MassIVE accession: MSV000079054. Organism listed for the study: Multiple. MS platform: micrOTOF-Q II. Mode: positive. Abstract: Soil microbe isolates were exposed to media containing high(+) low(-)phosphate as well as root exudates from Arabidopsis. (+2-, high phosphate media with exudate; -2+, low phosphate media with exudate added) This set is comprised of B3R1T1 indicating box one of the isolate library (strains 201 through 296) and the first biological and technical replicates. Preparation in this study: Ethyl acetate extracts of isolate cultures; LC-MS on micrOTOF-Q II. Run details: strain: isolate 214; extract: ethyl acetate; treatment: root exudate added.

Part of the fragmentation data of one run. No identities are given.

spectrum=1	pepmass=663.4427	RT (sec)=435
m/z;intensity
307.1093;2
327.0797;10
328.0828;2
363.1721;2
383.1404;36
384.1467;7
385.1444;1
439.2028;55
440.2062;16
441.2083;2
495.2665;100
496.2687;27
497.2737;5
551.3282;44
552.3328;13
553.3314;3
607.3907;10
608.3943;2
609.3993;1
//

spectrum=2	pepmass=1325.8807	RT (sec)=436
m/z;intensity
226.9488;2
383.1452;1
439.2055;15
440.2083;4
495.2687;84
496.2693;27
497.2776;5
537.3985;2
551.3309;99
552.3339;31
553.3370;7
554.3392;1
607.3925;100
608.3955;38
609.3986;8
663.4543;98
664.4601;42
665.4598;8
666.4594;1
685.4304;1
//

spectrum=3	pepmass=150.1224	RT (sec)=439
m/z;intensity
120.0765;3
122.0952;1
134.0919;11
135.0999;58
136.1034;6
148.1099;2
150.1251;100
//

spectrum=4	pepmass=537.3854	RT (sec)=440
m/z;intensity
205.0905;27
369.2157;100
535.3982;27
//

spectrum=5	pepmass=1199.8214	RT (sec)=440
m/z;intensity
537.1479;1
537.3979;100
538.4003;32
539.4032;10
685.4407;46
686.4453;18
687.4511;3
703.4410;2
//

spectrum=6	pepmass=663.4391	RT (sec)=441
m/z;intensity
151.1255;6
327.0831;9
383.1436;28
439.2043;48
440.2057;21
495.2696;100
496.2730;30
497.2880;9
551.3302;34
552.3306;14
553.3531;6
608.4147;9
661.4860;5
//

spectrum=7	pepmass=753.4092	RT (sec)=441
m/z;intensity
158.9550;7
216.9237;6
685.4421;100
686.4351;70
687.4385;16
693.3619;4
709.3898;5
710.4017;8
711.3668;4
712.3625;4
730.5169;5
739.4515;5
//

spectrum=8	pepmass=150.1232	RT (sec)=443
m/z;intensity
103.8738;1
120.0746;4
121.0824;1
134.0934;9
135.1007;43
136.1040;7
148.1053;1
150.1253;100
//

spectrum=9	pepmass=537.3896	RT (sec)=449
m/z;intensity
369.2079;2
402.8641;1
537.3951;100
//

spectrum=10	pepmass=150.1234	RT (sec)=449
m/z;intensity
120.0760;1
121.0782;1
134.0923;8
135.1003;58
136.1030;6
150.1242;100
//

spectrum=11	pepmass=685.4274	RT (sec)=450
m/z;intensity
298.9198;3
683.4267;2
685.4314;100
//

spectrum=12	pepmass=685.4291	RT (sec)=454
m/z;intensity
150.1222;1
298.9126;1
479.2686;1
482.2256;1
655.6274;1
685.4385;100
//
